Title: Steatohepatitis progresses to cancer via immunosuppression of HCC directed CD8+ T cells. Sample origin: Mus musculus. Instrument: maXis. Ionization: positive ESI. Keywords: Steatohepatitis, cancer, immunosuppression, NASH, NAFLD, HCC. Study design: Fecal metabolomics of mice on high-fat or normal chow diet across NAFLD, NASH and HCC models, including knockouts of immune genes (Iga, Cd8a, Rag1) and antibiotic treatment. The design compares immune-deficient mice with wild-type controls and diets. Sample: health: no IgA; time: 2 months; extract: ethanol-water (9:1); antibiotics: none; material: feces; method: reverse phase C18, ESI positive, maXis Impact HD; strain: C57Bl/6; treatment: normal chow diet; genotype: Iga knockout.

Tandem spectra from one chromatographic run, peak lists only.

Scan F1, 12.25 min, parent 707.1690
135.078|109 186.124|107 286.861|190 300.059|160 355.069|137 356.071|170 371.103|297 373.096|183 447.115|160 450.140|122
640.436|119 663.482|132 703.519|294 704.539|190 704.580|122 705.528|119 705.557|114 707.166|1000

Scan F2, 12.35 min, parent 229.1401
145.954|52 148.087|62 174.079|52 186.090|88 188.077|111 190.090|62 201.111|69 201.130|59 204.101|157 204.926|65
213.111|69 229.141|1000

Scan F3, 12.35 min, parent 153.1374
135.083|63 153.138|1000

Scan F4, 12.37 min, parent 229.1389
83.058|78 92.981|74 142.990|61 149.070|190 149.092|113 153.048|203 160.034|78 162.910|52 163.965|104 181.975|82
184.889|87 189.108|91 190.091|104 204.105|156 204.963|108 210.999|108 229.135|1000

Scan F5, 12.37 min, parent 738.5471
97.100|52 125.058|34 164.010|34 184.080|57 201.107|37 306.274|117 337.277|40 421.246|34 431.325|34 580.503|35
676.602|40 678.249|33 724.372|45 734.511|38 735.519|78 736.506|42 736.573|42 738.549|1000

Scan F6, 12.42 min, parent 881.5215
184.074|43 295.151|30 309.167|189 391.205|35 395.077|30 397.277|42 479.257|40 493.284|107 555.372|30 582.306|37
595.339|103 596.365|56 683.416|37 710.466|31 780.477|64 879.534|59 879.570|101 881.524|1000

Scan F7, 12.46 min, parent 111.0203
77.046|569 88.005|431 97.009|1000 100.016|333 106.011|736 109.018|389

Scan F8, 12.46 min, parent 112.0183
79.998|248 88.005|264 89.005|271 97.012|1000 97.969|302 98.007|341 101.008|388 106.014|442 109.019|636 110.016|256

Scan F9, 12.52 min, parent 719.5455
135.110|46 184.073|104 193.159|36 227.839|39 264.269|228 265.271|101 282.288|88 306.279|70 537.504|57 619.398|38
698.556|66 699.557|96 715.559|38 716.595|44 716.807|38 717.473|86 717.545|61 719.551|1000

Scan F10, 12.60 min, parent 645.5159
84.084|20 299.059|16 301.211|23 337.233|64 338.236|29 347.253|19 348.257|19 363.254|17 509.454|33 562.439|21
627.525|35 641.477|29 642.467|44 642.500|22 643.377|19 643.430|27 643.490|289 645.513|1000

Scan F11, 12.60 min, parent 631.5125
145.062|41 245.156|37 282.276|38 300.293|46 322.287|39 355.264|40 371.102|46 432.971|48 589.746|33 594.529|43
603.948|35 610.522|43 628.502|70 628.546|48 629.392|66 629.491|71 629.511|70 631.515|1000

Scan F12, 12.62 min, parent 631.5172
184.887|31 202.094|34 209.116|44 221.148|35 237.217|32 289.142|31 314.133|32 357.172|32 368.191|30 445.417|36
610.515|39 618.428|45 619.456|32 628.455|68 628.528|92 629.392|37 629.495|120 631.515|1000

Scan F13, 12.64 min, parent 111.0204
88.006|764 97.012|1000 98.010|283 101.013|345 106.015|487 109.017|136

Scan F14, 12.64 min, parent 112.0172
83.998|280 97.011|533 99.005|271 99.033|122 99.132|234 100.014|327 106.014|1000 108.012|327 110.015|636

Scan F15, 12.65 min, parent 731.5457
184.072|143 239.237|63 275.263|56 337.274|85 338.725|67 445.402|67 599.459|58 611.299|60 650.280|86 686.394|63
686.430|86 687.441|129 706.500|55 728.326|67 728.477|123 729.501|99 729.601|55 731.551|1000

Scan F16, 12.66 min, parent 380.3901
85.105|92 99.079|53 101.070|75 126.135|60 128.101|58 156.137|65 167.139|58 193.109|46 202.034|53 226.217|46
234.076|53 269.269|46 284.158|46 312.733|63 350.181|46 357.187|72 378.251|55 380.390|1000

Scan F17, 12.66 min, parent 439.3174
173.021|310 174.026|98 185.038|75 208.911|72 237.047|83 240.170|75 255.966|72 261.218|78 302.826|86 306.888|72
401.963|60 405.782|109 422.727|101 428.293|72 437.193|109 437.253|83 437.297|69 439.320|1000

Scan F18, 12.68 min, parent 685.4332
110.036|55 117.092|65 120.966|66 123.093|47 142.038|50 232.133|49 257.119|55 279.230|58 389.213|68 404.240|62
481.979|52 621.532|46 632.420|49 681.720|49 682.474|52 682.517|71 683.513|241 685.436|1000

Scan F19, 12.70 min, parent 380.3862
101.061|97 142.116|63 156.134|58 171.154|45 184.882|45 187.012|50 190.903|68 198.178|50 214.163|53 268.258|47
297.149|55 337.093|58 339.380|87 342.229|87 346.798|50 355.800|66 378.260|45 380.387|1000

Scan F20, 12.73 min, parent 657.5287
178.119|25 186.019|31 205.098|25 218.159|34 223.044|25 389.225|30 436.314|50 487.297|31 540.861|36 619.510|30
636.590|36 636.964|26 643.488|52 654.439|40 654.598|68 655.417|29 655.486|62 657.532|1000

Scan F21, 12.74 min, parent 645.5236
189.077|19 204.101|37 204.122|19 216.139|17 232.130|50 254.961|24 256.951|36 263.159|31 363.250|23 365.267|21
624.459|24 627.405|18 641.934|29 642.450|47 642.481|66 643.430|33 643.493|199 645.525|1000

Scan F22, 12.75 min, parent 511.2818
142.906|102 142.937|1000 160.948|300 162.915|116 174.100|126 193.119|99 247.155|99 256.266|150 284.810|215 286.827|133
366.096|96 370.266|113 469.372|167 508.489|177 508.546|205 508.572|293 509.562|102 511.285|198

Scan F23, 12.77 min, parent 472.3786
144.078|23 145.090|27 173.080|40 186.090|60 187.097|23 188.108|102 201.087|27 201.115|508 202.115|96 203.119|23
216.137|1000 217.140|139 218.145|35 234.152|32 456.339|31 469.362|56 470.368|40 472.373|65

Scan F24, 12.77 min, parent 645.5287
97.091|46 204.101|115 213.923|45 214.158|46 217.788|52 232.134|167 254.956|69 256.182|57 339.247|48 347.258|72
363.256|93 607.468|53 624.447|187 627.423|49 628.452|43 642.487|76 643.489|390 645.529|1000

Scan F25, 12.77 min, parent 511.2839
95.089|70 137.137|77 142.905|160 142.937|1000 144.935|172 160.947|112 195.104|70 209.124|93 231.136|73 259.059|77
263.203|93 307.182|96 380.155|73 429.460|77 495.441|89 496.444|115 508.562|153 509.503|77

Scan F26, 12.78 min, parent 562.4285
264.269|60 267.120|26 278.114|26 294.113|120 295.117|81 308.128|135 322.143|61 350.172|45 378.204|28 406.236|35
420.254|51 434.272|48 542.492|68 546.394|32 548.405|36 559.386|60 559.514|68 562.425|1000

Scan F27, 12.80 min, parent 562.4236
264.267|97 282.280|34 294.113|82 295.120|47 308.127|134 325.320|35 378.212|58 392.228|45 434.270|62 448.286|35
462.292|34 504.350|33 542.504|91 546.389|35 547.393|37 559.378|57 559.518|42 562.424|1000

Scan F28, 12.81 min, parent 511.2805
142.938|1000 160.949|105 199.070|105 224.111|70 280.159|78 322.277|102 342.814|78 345.792|96 416.358|87 465.403|116
492.393|93 508.482|78 508.546|177 508.580|177 509.360|93 509.470|76 509.507|93 511.284|276

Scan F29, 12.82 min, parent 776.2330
223.063|349 225.046|203 225.064|198 281.052|178 285.009|409 297.079|443 299.061|714 300.060|175 355.069|1000 356.073|557
359.024|488 360.029|205 371.101|971 372.099|334 373.099|219 430.088|180 445.116|244 503.114|228

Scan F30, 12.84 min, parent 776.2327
167.053|263 223.063|515 225.040|529 281.054|225 285.005|649 299.060|716 300.062|246 355.068|790 357.069|222 359.022|298
360.023|234 371.101|1000 372.097|333 429.087|503 445.118|459 503.097|310 773.569|243 776.224|287

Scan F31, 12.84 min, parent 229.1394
184.886|58 186.970|70 188.125|99 190.004|47 190.797|55 204.100|90 225.861|41 227.212|82 229.141|1000

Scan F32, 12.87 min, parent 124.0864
123.055|9 123.090|143 123.963|20 124.037|117 124.087|1000

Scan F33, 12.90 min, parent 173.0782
113.069|89 130.060|157 132.102|53 155.108|62 173.078|1000

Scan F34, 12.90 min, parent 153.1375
152.084|121 152.118|253 153.110|190 153.138|1000

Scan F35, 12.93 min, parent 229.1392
142.988|66 147.089|76 149.092|51 161.023|68 182.925|103 184.888|44 186.980|51 189.112|78 190.097|46 213.793|46
229.140|1000

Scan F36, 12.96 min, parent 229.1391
119.972|101 163.964|101 175.099|52 185.103|71 186.932|39 229.138|1000

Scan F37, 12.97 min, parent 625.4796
237.991|45 258.802|45 284.812|62 341.270|70 343.224|54 346.230|57 413.326|46 487.290|100 610.428|46 621.532|44
622.036|59 622.484|48 622.536|90 623.468|73 623.543|55 623.675|45 623.811|48 625.479|1000

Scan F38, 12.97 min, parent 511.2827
140.041|52 142.937|1000 160.949|82 180.916|50 207.214|57 226.955|69 261.146|55 294.936|69 337.284|63 363.141|46
380.352|48 431.346|50 489.809|82 496.422|50 508.543|130 509.260|50 509.548|128 511.282|335

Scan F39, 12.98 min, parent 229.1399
119.972|34 123.122|40 126.079|66 131.967|28 132.078|36 145.950|60 148.093|49 162.997|52 181.970|32 183.113|79
183.970|21 184.889|40 186.037|61 190.900|53 206.920|34 214.120|31 216.039|37 229.140|1000

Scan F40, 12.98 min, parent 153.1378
111.053|114 153.137|1000

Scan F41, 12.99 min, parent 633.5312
87.106|30 90.975|34 97.101|25 121.101|29 124.083|29 164.102|26 184.887|25 202.124|33 230.149|26 271.228|44
272.236|28 286.092|28 328.222|30 545.348|33 564.357|26 630.512|26 631.467|49 633.534|1000

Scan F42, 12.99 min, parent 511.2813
80.948|75 142.938|1000 160.954|134 191.997|65 219.095|52 314.887|85 343.724|50 344.781|65 410.231|52 445.807|60
472.293|65 475.242|67 479.303|85 488.704|82 492.475|62 508.553|107 509.397|85 511.281|132

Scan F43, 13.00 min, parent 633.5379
87.038|26 179.091|34 215.146|30 215.186|40 265.148|35 271.227|44 306.167|30 376.251|32 433.731|27 536.464|27
629.432|30 630.476|44 630.522|71 630.573|34 631.445|69 631.495|59 631.539|71 633.534|1000

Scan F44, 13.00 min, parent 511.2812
83.062|60 88.115|65 142.913|60 142.938|1000 144.944|58 160.946|104 203.023|67 224.237|70 254.248|72 264.268|116
283.277|63 316.795|70 508.424|88 508.556|74 509.261|97 509.413|65 509.571|118 511.284|288

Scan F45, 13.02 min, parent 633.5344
136.075|44 207.135|50 271.225|72 320.354|52 337.322|62 350.238|47 436.829|44 454.304|66 527.477|72 572.560|60
583.125|46 612.508|46 619.484|52 630.470|52 631.397|63 631.485|175 631.536|51 633.530|1000

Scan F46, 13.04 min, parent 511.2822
135.120|51 142.939|1000 151.153|59 176.069|49 215.077|53 224.235|65 236.241|96 237.237|116 264.266|321 265.267|49
306.816|53 342.763|53 464.292|65 492.469|319 493.476|67 508.549|197 508.600|63 511.276|236

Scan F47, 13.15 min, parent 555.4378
142.937|148 160.947|100 253.218|79 254.236|62 254.281|93 266.286|80 276.133|82 284.292|100 511.285|218 512.271|61
513.286|73 534.488|68 535.488|71 536.501|316 537.501|227 538.515|170 552.449|77 555.443|1000

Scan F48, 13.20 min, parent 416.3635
80.948|134 82.947|47 121.070|39 149.148|57 150.066|115 151.071|586 153.089|47 173.096|66 177.093|69 182.970|44
189.126|46 191.103|58 205.125|72 219.134|72 389.144|43 400.184|46 414.285|49 416.362|1000

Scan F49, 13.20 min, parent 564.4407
137.132|42 188.108|37 189.112|43 202.122|115 252.273|34 438.342|135 439.355|60 522.399|43 533.919|29 544.503|47
545.525|35 548.412|256 549.406|111 550.417|45 562.377|89 562.440|338 562.519|47 564.441|1000

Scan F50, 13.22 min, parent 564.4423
173.084|20 174.085|29 188.107|33 202.124|93 217.143|20 251.242|20 282.116|18 438.350|93 520.378|58 521.381|20
544.514|26 546.446|20 548.407|223 549.413|98 550.423|25 561.397|24 562.442|311 564.442|1000

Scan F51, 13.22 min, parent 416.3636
79.051|46 80.949|41 98.069|43 123.080|84 135.082|58 150.066|157 151.074|755 152.077|36 162.068|36 177.090|121
191.106|202 192.105|38 205.125|44 368.957|38 370.025|48 378.247|36 414.776|41 416.364|1000

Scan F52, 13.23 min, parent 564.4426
188.108|28 202.122|138 217.145|25 438.347|35 469.427|17 520.378|34 521.383|35 534.396|18 536.405|22 544.506|48
548.407|186 549.412|90 550.408|35 561.399|32 562.384|26 562.440|190 562.509|18 564.442|1000

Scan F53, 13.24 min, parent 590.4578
142.937|35 158.059|30 188.105|52 202.122|102 203.131|34 292.321|27 366.205|23 530.399|42 546.399|59 574.423|231
575.430|96 587.459|24 587.545|28 587.577|23 588.304|23 588.426|29 588.554|35 590.457|1000

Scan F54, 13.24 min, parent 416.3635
82.944|81 97.104|77 113.060|66 123.080|99 150.068|401 151.075|702 152.081|88 163.109|59 191.055|85 191.102|213
256.157|74 303.056|70 306.284|103 358.723|103 374.991|81 402.346|85 414.359|62 416.362|1000

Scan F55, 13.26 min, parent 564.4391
202.122|111 217.142|56 264.268|78 265.269|56 282.312|43 294.130|25 438.347|60 520.380|49 526.491|27 536.395|34
544.506|112 545.509|45 548.406|206 549.417|72 562.416|71 562.443|71 562.523|28 564.438|1000

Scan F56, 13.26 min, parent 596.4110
142.938|334 173.080|139 184.114|81 204.102|659 205.103|105 286.213|90 322.137|119 323.152|137 324.157|83 334.149|96
348.163|94 360.202|139 512.315|363 513.323|166 577.499|87 578.439|137 593.461|262 596.406|1000

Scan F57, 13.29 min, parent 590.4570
142.937|70 174.089|53 179.130|34 188.105|54 189.113|41 202.122|218 203.118|42 294.113|41 307.264|30 352.183|45
406.239|34 546.404|32 547.392|60 569.509|84 574.427|203 575.439|65 588.454|44 590.456|1000

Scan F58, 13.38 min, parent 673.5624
117.094|34 268.299|22 325.186|27 341.200|22 347.245|21 393.224|27 434.974|20 436.835|21 556.189|22 604.499|23
631.415|31 645.480|21 653.624|23 654.593|35 670.509|24 671.520|153 671.612|24 673.561|1000

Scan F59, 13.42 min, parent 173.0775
86.097|114 121.069|41 151.937|97 173.078|1000

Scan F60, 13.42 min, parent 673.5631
132.098|41 213.013|25 216.072|24 217.192|25 294.056|41 295.145|21 377.304|31 381.136|30 382.209|26 546.391|28
604.532|56 630.512|26 650.320|22 670.411|24 670.504|82 671.469|30 671.523|127 673.563|1000
